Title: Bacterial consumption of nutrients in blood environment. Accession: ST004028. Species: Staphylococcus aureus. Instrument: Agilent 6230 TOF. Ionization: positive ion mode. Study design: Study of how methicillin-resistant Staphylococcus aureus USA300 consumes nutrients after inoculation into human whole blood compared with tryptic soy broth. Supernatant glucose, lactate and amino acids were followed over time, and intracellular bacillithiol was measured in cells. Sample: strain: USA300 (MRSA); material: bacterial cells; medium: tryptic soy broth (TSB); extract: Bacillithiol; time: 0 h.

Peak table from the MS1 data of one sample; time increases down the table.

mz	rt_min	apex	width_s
442.297	13.36	9.1e3	71
382.253	13.36	8.7e3	6
224.183	13.38	1.3e4	21
307.129	13.38	1.1e4	14
246.124	13.38	9.9e3	7
309.153	13.38	9.5e3	7
389.269	13.38	9.4e3	6
147.017	13.38	8.0e3	10
254.108	13.38	7.9e3	10
292.254	13.38	7.9e3	6
92.992	13.38	7.8e3	9
182.994	13.38	7.0e3	27
246.235	13.40	1.7e4	11
381.260	13.40	1.7e4	6
635.368	13.40	1.0e4	10
273.078	13.40	8.9e3	16
423.277	13.40	8.4e3	10
258.232	13.41	2.8e4	20
271.105	13.41	1.8e4	10
232.215	13.41	1.3e4	14
256.216	13.41	1.2e4	6
187.006	13.41	8.0e3	10
407.281	13.43	3.3e4	10
434.282	13.43	1.9e4	11
264.200	13.43	1.9e4	14
265.195	13.43	1.3e4	6
232.106	13.43	9.8e3	5
287.086	13.43	7.4e3	9
272.248	13.45	1.7e4	7
204.143	13.45	1.7e4	10
238.108	13.45	9.7e3	9
284.247	13.45	8.1e3	10
147.013	13.45	8.0e3	27
322.194	13.46	2.1e4	28
270.233	13.46	1.4e4	12
296.194	13.46	9.4e3	9
172.088	13.46	7.9e3	6
135.014	13.46	7.6e3	5
441.793	13.48	1.5e4	86
248.090	13.48	1.5e4	42
600.311	13.48	1.2e4	9
200.031	13.48	1.1e4	16
265.237	13.48	9.2e3	7
218.053	13.48	8.2e3	6
278.213	13.50	2.3e4	73
307.206	13.50	1.2e4	20
263.174	13.50	1.0e4	19
462.216	13.50	9.0e3	178
108.613	13.50	8.7e3	6
337.060	13.50	8.0e3	15
425.292	13.51	3.1e4	13
433.295	13.51	1.5e4	12
333.213	13.51	1.0e4	9
307.137	13.51	1.0e4	6
280.174	13.51	8.5e3	16
190.205	13.51	7.3e3	6
287.259	13.53	1.2e4	13
281.155	13.53	1.1e4	14
189.062	13.53	8.4e3	46
243.237	13.55	3.6e4	7
127.069	13.55	2.7e4	8
223.091	13.55	2.1e4	10
265.190	13.55	1.4e4	6
196.087	13.55	1.3e4	27
101.600	13.55	1.0e4	9
449.291	13.55	9.4e3	16
315.033	13.55	9.4e3	15
327.143	13.55	8.9e3	10
186.144	13.55	7.7e3	21
246.071	13.56	2.0e4	10
350.324	13.56	1.2e4	14
257.246	13.56	1.1e4	15
224.659	13.56	1.0e4	8
245.253	13.56	8.2e3	6
383.155	13.56	8.0e3	6
281.244	13.56	7.5e3	15
312.025	13.56	7.4e3	15
127.034	13.58	3.6e4	8
122.628	13.58	2.8e4	10
193.086	13.58	2.2e4	12
213.149	13.58	1.3e4	22
275.258	13.58	1.1e4	16
323.042	13.58	1.1e4	101
254.110	13.58	9.9e3	15
218.047	13.58	8.0e3	15
233.247	13.60	2.4e4	16
279.132	13.60	1.3e4	10
485.360	13.60	1.1e4	12
158.081	13.60	9.6e3	23
395.279	13.60	9.1e3	10
273.083	13.60	9.0e3	14
521.340	13.60	8.8e3	6
337.311	13.60	8.2e3	9
438.380	13.61	9.0e3	22
76.037	13.63	1.5e4	10
177.087	13.63	1.4e4	21
262.087	13.63	1.3e4	15
467.303	13.63	1.2e4	19
300.336	13.63	1.0e4	11
285.086	13.63	9.9e3	9
362.988	13.63	7.8e3	39
418.261	13.63	7.3e3	11
216.139	13.63	7.3e3	8
240.221	13.65	2.8e4	15
293.142	13.65	2.3e4	8
263.090	13.65	1.8e4	63
301.277	13.65	1.4e4	20
238.114	13.65	1.1e4	11
204.030	13.65	1.0e4	5
299.263	13.65	1.0e4	12
313.166	13.65	8.3e3	14
429.269	13.65	7.5e3	10
255.232	13.66	9.6e3	17
266.164	13.66	7.4e3	5
215.118	13.68	2.5e4	30
310.209	13.68	1.8e4	59
421.293	13.68	1.3e4	12
270.113	13.68	1.2e4	153
151.134	13.68	1.1e4	14
617.331	13.68	9.4e3	26
280.182	13.68	8.8e3	8
218.154	13.68	8.6e3	7
413.231	13.68	8.2e3	38
264.199	13.68	7.9e3	11
284.262	13.68	7.3e3	10
239.159	13.70	3.4e4	11
599.392	13.70	2.5e4	12
205.059	13.70	1.7e4	40
300.289	13.70	1.5e4	13
143.643	13.70	1.3e4	12
296.171	13.70	8.1e3	8
189.061	13.70	8.0e3	29
235.135	13.71	1.8e4	12
182.113	13.71	1.5e4	34
246.672	13.71	1.4e4	13
417.269	13.71	1.1e4	19
226.199	13.71	8.5e3	9
254.234	13.71	7.7e3	8
477.322	13.73	3.1e4	15
200.037	13.73	1.2e4	16
323.179	13.73	1.1e4	10
313.273	13.73	8.8e3	10
643.349	13.75	1.9e4	14
250.108	13.75	1.2e4	27
134.627	13.75	1.1e4	10
322.193	13.76	2.7e4	18
171.087	13.76	1.7e4	35
279.140	13.76	1.5e4	7
335.298	13.76	1.3e4	13
204.027	13.76	1.0e4	6
335.185	13.76	9.9e3	6
329.295	13.76	7.3e3	9
211.193	13.78	1.8e4	25
317.126	13.78	1.5e4	29
285.092	13.78	1.1e4	12
191.064	13.78	8.5e3	13
218.053	13.78	8.3e3	13
520.343	13.78	8.0e3	138
244.257	13.78	7.1e3	13
177.088	13.80	1.6e4	32
262.083	13.80	1.2e4	6
238.110	13.80	1.1e4	22
305.125	13.80	9.9e3	12
223.093	13.81	2.1e4	36
159.000	13.81	1.2e4	13
263.171	13.81	1.1e4	20
272.091	13.81	1.1e4	39
227.225	13.81	9.7e3	14
172.087	13.81	9.2e3	26
172.134	13.81	7.7e3	33
219.140	13.81	7.3e3	6
271.109	13.83	2.3e4	45
150.648	13.83	1.7e4	17
313.997	13.83	1.2e4	37
276.999	13.83	9.2e3	19
198.713	13.85	1.2e4	12
192.076	13.85	9.8e3	11
295.207	13.86	2.2e4	62
280.178	13.86	9.3e3	26
228.201	13.86	9.1e3	6
121.555	13.86	8.8e3	17
115.080	13.88	9.4e3	13
230.175	13.88	8.7e3	100
312.275	13.88	7.0e3	6
283.267	13.90	3.1e4	17
142.133	13.90	2.0e4	18
222.112	13.90	1.3e4	16
232.108	13.90	1.0e4	11
313.163	13.90	7.0e3	18
246.066	13.91	2.1e4	46
213.103	13.91	1.2e4	10
459.310	13.91	8.0e3	13
249.179	13.91	7.2e3	6
142.072	13.93	9.7e3	30
251.177	13.93	9.1e3	5
268.227	13.93	8.8e3	7
280.258	13.93	7.8e3	22
345.010	13.93	7.7e3	7
576.310	13.93	7.4e3	14
262.086	13.95	1.3e4	14
461.292	13.95	1.0e4	28
266.235	13.95	1.0e4	6
323.166	13.95	9.4e3	8
398.233	13.95	7.6e3	30
163.656	13.96	1.9e4	18
248.091	13.96	1.4e4	45
326.304	13.96	1.1e4	14
335.189	13.96	1.1e4	19
315.029	13.96	1.1e4	41
327.294	13.96	8.5e3	9
147.008	13.96	7.9e3	20
326.984	13.96	7.6e3	42
216.069	13.98	1.2e4	22
273.087	13.98	9.5e3	12
669.365	13.98	9.0e3	22
273.167	13.98	7.6e3	36
240.120	13.98	7.3e3	13
309.147	14.00	1.2e4	26
281.247	14.00	1.1e4	47
113.049	14.00	1.0e4	87
339.197	14.00	7.9e3	8
208.561	14.00	7.4e3	62
213.058	14.01	2.8e4	87
159.006	14.01	1.1e4	12
297.163	14.01	9.5e3	12
172.082	14.01	8.5e3	7
187.006	14.01	8.0e3	10
156.144	14.01	7.7e3	16
283.106	14.03	1.3e4	84
445.296	14.03	1.2e4	17
200.034	14.03	1.1e4	10
254.236	14.05	2.7e4	17
215.116	14.05	2.1e4	5
235.116	14.05	2.0e4	10
307.216	14.05	1.1e4	16
218.153	14.05	7.6e3	9
262.082	14.06	1.4e4	16
303.094	14.06	8.8e3	22
277.000	14.06	8.6e3	43
224.016	14.06	7.7e3	28
175.027	14.08	1.9e4	133
151.130	14.08	7.5e3	12
182.995	14.08	7.5e3	12
127.043	14.10	3.6e4	60
233.081	14.10	1.5e4	9
408.309	14.10	7.1e3	18
237.112	14.11	3.0e4	132
311.154	14.11	2.4e4	140
182.113	14.11	1.6e4	45
112.552	14.11	1.5e4	64
307.143	14.11	1.1e4	13
291.115	14.11	7.6e3	10
345.015	14.11	7.4e3	10
295.209	14.13	2.2e4	7
322.196	14.15	2.0e4	32
339.181	14.15	7.6e3	6
196.089	14.16	1.4e4	44
172.086	14.16	9.1e3	60
273.167	14.16	8.1e3	90
228.099	14.18	2.5e4	46
317.125	14.18	1.6e4	20
188.056	14.18	1.3e4	63
254.109	14.18	9.1e3	9
293.152	14.20	2.4e4	87
269.245	14.21	8.8e3	40
297.163	14.21	8.7e3	8
383.152	14.23	1.4e4	7
323.177	14.23	9.8e3	10
295.202	14.25	2.2e4	43
238.116	14.25	1.1e4	38
307.139	14.25	1.1e4	10
236.080	14.25	1.0e4	7
225.208	14.25	1.0e4	5
142.076	14.25	1.0e4	24
218.152	14.25	8.1e3	23
191.065	14.26	9.6e3	57
228.198	14.26	9.6e3	27
273.170	14.26	7.7e3	14
205.059	14.28	1.6e4	50
203.102	14.28	9.9e3	12
327.146	14.28	9.5e3	9
499.312	14.28	7.3e3	61
235.122	14.30	2.0e4	47
171.090	14.30	1.7e4	63
281.168	14.30	1.5e4	16
350.323	14.30	1.3e4	44
222.113	14.30	1.2e4	36
345.014	14.30	7.1e3	87
285.096	14.31	1.0e4	26
265.178	14.33	1.5e4	119
233.084	14.33	1.4e4	20
247.191	14.33	1.2e4	28
213.146	14.33	1.2e4	126
193.155	14.33	7.9e3	79
147.011	14.33	7.9e3	19
288.113	14.33	7.1e3	47
223.095	14.35	1.9e4	13
317.128	14.35	1.7e4	55
272.094	14.35	9.1e3	11
188.193	14.35	7.1e3	9
297.279	14.36	1.3e4	26
309.149	14.36	1.2e4	20
307.146	14.36	1.1e4	8
399.247	14.36	8.6e3	6
218.049	14.36	8.3e3	15
280.169	14.36	8.3e3	5
296.160	14.36	7.5e3	6
287.092	14.38	7.7e3	20
252.222	14.41	1.7e4	23
232.104	14.41	1.2e4	90
216.072	14.41	1.0e4	16
200.032	14.41	9.4e3	17
351.190	14.43	9.5e3	4
335.192	14.43	8.2e3	7
251.124	14.45	2.4e4	131
158.155	14.45	1.5e4	150
268.193	14.45	7.4e3	17
249.108	14.46	1.8e4	141
281.165	14.46	1.4e4	8
225.208	14.46	1.0e4	10
290.232	14.46	9.4e3	14
280.172	14.46	8.1e3	9
200.028	14.48	1.0e4	7
498.813	14.48	9.7e3	67
290.230	14.48	8.9e3	12
311.156	14.50	2.0e4	7
112.551	14.51	1.4e4	43
188.058	14.51	1.2e4	47
266.149	14.51	7.4e3	17
278.210	14.53	2.0e4	21
210.101	14.53	2.0e4	27
279.149	14.53	1.7e4	24
307.144	14.53	1.1e4	40
224.013	14.53	7.5e3	22
325.168	14.53	7.3e3	14
336.322	14.53	7.2e3	22
413.230	14.53	7.2e3	25
249.107	14.55	1.6e4	9
236.084	14.55	1.1e4	12
295.261	14.56	2.7e4	31
76.036	14.56	1.6e4	23
272.091	14.58	1.0e4	25
182.992	14.58	8.5e3	21
236.138	14.58	7.6e3	11
268.193	14.58	7.2e3	4
264.200	14.58	7.1e3	7
271.111	14.60	2.1e4	38
277.151	14.61	1.2e4	33
153.073	14.61	9.9e3	95
219.060	14.61	9.3e3	12
296.263	14.61	8.8e3	49
254.107	14.61	8.6e3	9
115.081	14.63	9.7e3	10
251.123	14.65	2.3e4	19
251.176	14.65	1.2e4	85
222.111	14.65	1.1e4	17
293.042	14.65	7.6e3	12
381.216	14.66	8.7e3	264
335.189	14.66	8.5e3	19
254.113	14.66	8.5e3	14
313.164	14.66	7.1e3	57
262.081	14.68	1.2e4	29
218.149	14.68	7.4e3	6
268.195	14.68	7.4e3	11
196.091	14.70	1.3e4	29
158.997	14.70	1.0e4	25
296.162	14.70	8.0e3	23
246.067	14.71	1.8e4	4
228.199	14.71	1.0e4	97
297.165	14.71	9.5e3	22
327.147	14.73	1.0e4	28
204.023	14.75	1.2e4	44
250.105	14.75	1.1e4	34
113.049	14.76	8.8e3	22
236.083	14.78	1.1e4	13
273.083	14.78	8.2e3	4
142.079	14.78	7.8e3	15
203.063	14.80	1.8e4	15
200.031	14.80	1.0e4	17
285.104	14.80	9.4e3	5
134.083	14.81	1.9e4	5
335.192	14.81	7.7e3	17
182.088	14.85	1.9e4	7
399.255	14.85	8.1e3	12
268.193	14.85	8.1e3	16
254.104	14.85	7.9e3	11
233.081	14.86	1.4e4	6
142.075	14.86	8.4e3	8
323.177	14.88	1.0e4	14
278.212	14.90	2.1e4	33
210.100	14.91	1.8e4	7
218.049	14.91	7.8e3	9
291.117	14.91	7.2e3	12
262.082	14.93	1.3e4	16
309.146	14.93	1.1e4	9
76.036	14.95	1.5e4	26
263.167	14.96	1.3e4	77
264.211	14.96	8.9e3	7
293.149	14.98	2.3e4	42
223.098	14.98	1.8e4	31
